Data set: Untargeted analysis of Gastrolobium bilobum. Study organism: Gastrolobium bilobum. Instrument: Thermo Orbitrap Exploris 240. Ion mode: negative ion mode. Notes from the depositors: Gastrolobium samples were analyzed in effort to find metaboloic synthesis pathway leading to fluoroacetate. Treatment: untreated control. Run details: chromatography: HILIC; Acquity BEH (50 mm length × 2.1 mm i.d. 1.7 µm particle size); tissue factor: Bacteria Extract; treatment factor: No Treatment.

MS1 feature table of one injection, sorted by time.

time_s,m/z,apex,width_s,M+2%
166,271.1665,3.5e4,2,-
166,157.8719,2.3e4,2,-
166,206.9661,3.7e4,5,-
166,164.9281,2.7e4,6,-
167,318.8911,6.5e4,4,-
167,191.9282,2.8e4,2,-
167,100.9050,6.0e4,3,-
167,189.8892,2.7e4,2,-
168,68.9959,8.4e4,2,-
168,128.8781,9.2e4,10,-
168,187.8887,3.0e4,5,-
168,187.9417,3.3e4,6,-
169,327.8320,2.7e4,2,-
169,191.0197,2.5e4,2,-
169,205.9232,3.1e4,11,-
170,464.8214,2.6e4,4,-
170,289.9367,2.5e4,2,-
170,68.9959,9.1e4,3,-
170,218.9651,3.3e4,3,-
170,112.9993,3.3e4,1,-
170,100.9050,7.1e4,3,-
171,337.8610,6.5e4,21,-
171,145.9309,2.5e4,2,-
171,157.8718,2.2e4,4,-
171,182.8598,3.0e4,3,-
172,338.8604,3.6e4,9,-
172,192.9282,2.5e4,3,-
172,187.8887,2.3e4,3,-
172,384.8456,3.3e4,8,-
172,146.9424,3.3e4,1,-
172,334.8636,1.0e5,14,-
172,298.8351,5.7e4,10,-
172,178.8651,4.5e4,7,-
172,190.9229,3.2e4,3,-
172,206.9791,3.7e4,5,-
172,232.9322,3.0e4,4,-
172,228.9793,2.7e4,1,-
172,344.9789,2.6e4,3,-
172,259.9187,2.1e4,3,-
173,227.0566,8.5e4,10,-
173,155.8970,4.9e4,9,-
173,212.8817,3.4e4,3,-
173,194.9886,2.4e4,9,-
173,100.9048,5.0e4,4,-
173,190.8884,5.4e4,9,-
173,144.9433,7.1e4,18,-
173,231.9552,6.4e4,9,-
173,215.8686,2.4e4,2,-
174,308.8638,8.8e4,14,-
174,183.0006,8.0e4,2,-
174,191.9320,8.0e4,5,-
174,82.9719,3.2e4,9,-
174,208.9770,5.5e4,9,-
174,205.9233,3.7e4,4,-
174,308.9340,3.5e4,6,-
174,554.7193,2.7e4,3,-
174,233.9306,2.6e4,3,-
175,232.9520,7.5e4,8,-
175,182.9990,9.5e4,13,-
175,150.9829,5.4e4,5,-
176,207.9762,1.2e5,10,-
176,68.9959,1.0e5,4,-
176,100.9048,5.8e4,4,-
176,324.8347,5.1e4,12,-
176,136.9837,5.1e4,8,-
176,168.8362,3.4e4,5,-
176,258.9513,1.1e5,8,-
176,188.8878,3.9e4,5,-
176,202.9609,3.5e4,4,-
176,102.9021,2.7e4,2,-
176,328.8270,8.3e4,12,-
176,229.8742,6.0e4,9,-
176,145.9308,4.3e4,5,-
176,232.9596,3.7e4,6,-
176,172.8302,2.9e4,2,-
177,353.8489,9.3e4,10,-
177,170.8332,5.8e4,13,-
177,218.9652,5.0e4,10,-
177,227.8943,3.6e4,6,-
177,168.9894,3.0e4,4,-
177,289.9369,2.7e4,2,-
177,182.9778,1.2e5,18,-
177,210.9497,9.0e4,9,-
177,128.9749,7.0e4,5,-
177,318.7983,5.4e4,13,-
177,164.9284,3.4e4,6,-
177,182.9991,9.5e4,20,-
177,166.9937,7.4e4,15,-
177,179.9812,6.1e4,8,-
177,239.9031,5.7e4,11,-
177,258.9592,4.1e4,12,-
177,192.9329,3.4e4,2,-
177,214.8799,1.2e5,9,-
177,184.9504,7.3e4,9,-
177,134.9880,3.9e4,7,-
178,257.9550,8.5e4,9,-
178,210.8842,5.3e4,10,-
178,297.8270,4.2e4,4,-
178,188.8877,3.0e4,3,-
178,285.9085,8.5e4,8,-
178,280.9384,8.0e4,11,-
178,316.8012,7.7e4,13,-
178,254.9392,4.2e4,3,-
178,160.8927,2.3e4,3,-
178,482.7889,6.7e4,13,-
178,100.9050,6.5e4,3,-
178,232.9318,3.3e4,2,-
179,113.9889,9.2e4,41,-
179,68.9959,8.7e4,1,-
179,224.8034,5.0e4,27,-
179,82.9719,4.0e4,16,-
179,112.9993,3.3e4,2,-
179,307.8560,9.0e4,12,-
179,476.7759,7.5e4,12,-
179,207.9311,7.4e4,8,-
179,215.8686,4.5e4,3,-
179,335.8911,3.4e4,2,-
179,168.8364,3.2e4,2,-
179,232.7639,9.3e4,13,-
179,184.9929,6.2e4,12,-
179,216.8769,4.1e4,6,-
179,202.0719,2.9e4,3,-
180,163.0248,7.9e4,16,-
180,96.9696,7.5e4,28,-
180,256.9463,4.1e4,4,-
180,110.9339,2.6e4,3,-
180,90.0277,2.5e4,2,-
180,191.0199,3.3e4,8,-
180,146.9618,3.3e4,6,-
180,68.9959,1.0e5,2,-
180,195.8946,5.3e4,9,-
180,210.9836,6.7e4,20,-
180,100.9051,5.5e4,3,-
180,384.8460,4.4e4,12,-
181,346.9784,5.4e4,18,-
181,275.8798,5.2e4,8,-
181,180.9683,4.4e4,2,-
181,206.9660,4.2e4,2,-
181,191.8551,4.2e4,14,-
181,87.0087,1.2e5,40,-
181,340.8357,9.2e4,16,-
181,387.8422,3.9e4,13,-
181,234.8324,2.9e4,2,-
181,182.9778,9.8e4,10,-
182,227.0552,7.8e4,7,-
182,178.9574,3.8e4,7,-
182,68.9958,9.1e4,3,-
182,310.8578,4.3e4,3,-
182,450.8441,3.8e4,3,-
182,161.0456,3.3e4,3,-
182,271.1664,3.2e4,3,-
183,226.8011,4.4e4,12,-
183,378.8094,2.6e4,3,-
183,114.9899,2.4e4,3,-
183,180.8619,2.9e4,3,-
183,404.8460,1.2e5,24,-
183,264.8818,5.7e4,18,-
184,408.8231,9.2e4,14,-
184,183.0007,8.0e4,1,-
184,144.9919,4.0e4,3,-
184,155.8970,3.0e4,4,-
184,376.8505,2.2e4,2,-
184,194.9886,4.1e4,37,-
184,362.8750,3.9e4,2,-
184,327.9061,3.0e4,5,-
184,68.9959,8.2e4,2,-
184,168.8362,3.4e4,4,-
185,250.8843,3.0e4,3,-
185,164.8361,9.7e4,31,-
185,234.8323,3.2e4,3,-
185,330.8069,2.8e4,4,-
185,402.8505,2.7e4,2,-
185,210.8841,2.6e4,4,-
185,395.8932,2.6e4,2,-
185,196.8943,5.6e4,19,-
185,112.9993,3.1e4,3,-
186,342.8770,2.9e4,3,-
186,534.8035,3.9e4,2,-
186,90.9879,2.5e4,4,-
186,90.0276,2.3e4,2,-
186,190.9239,2.8e4,4,-
186,349.8670,2.7e4,2,-
186,332.8694,4.5e4,21,-
186,524.8486,4.3e4,9,-
186,218.9652,4.3e4,3,-
187,310.8575,3.1e4,5,-
187,470.8378,2.6e4,2,-
187,100.9050,3.2e4,8,-
187,271.1663,3.0e4,2,-
187,145.0507,2.8e4,2,-
187,388.8403,2.6e4,2,-
187,378.8095,2.5e4,3,-
188,68.9958,9.8e4,4,-
188,376.8124,6.7e4,18,-
188,226.9660,3.7e4,7,-
188,112.9804,2.7e4,3,-
188,164.9278,2.6e4,15,-
188,446.9054,2.3e4,2,-
189,227.0584,7.6e4,9,-
189,191.9463,3.1e4,4,-
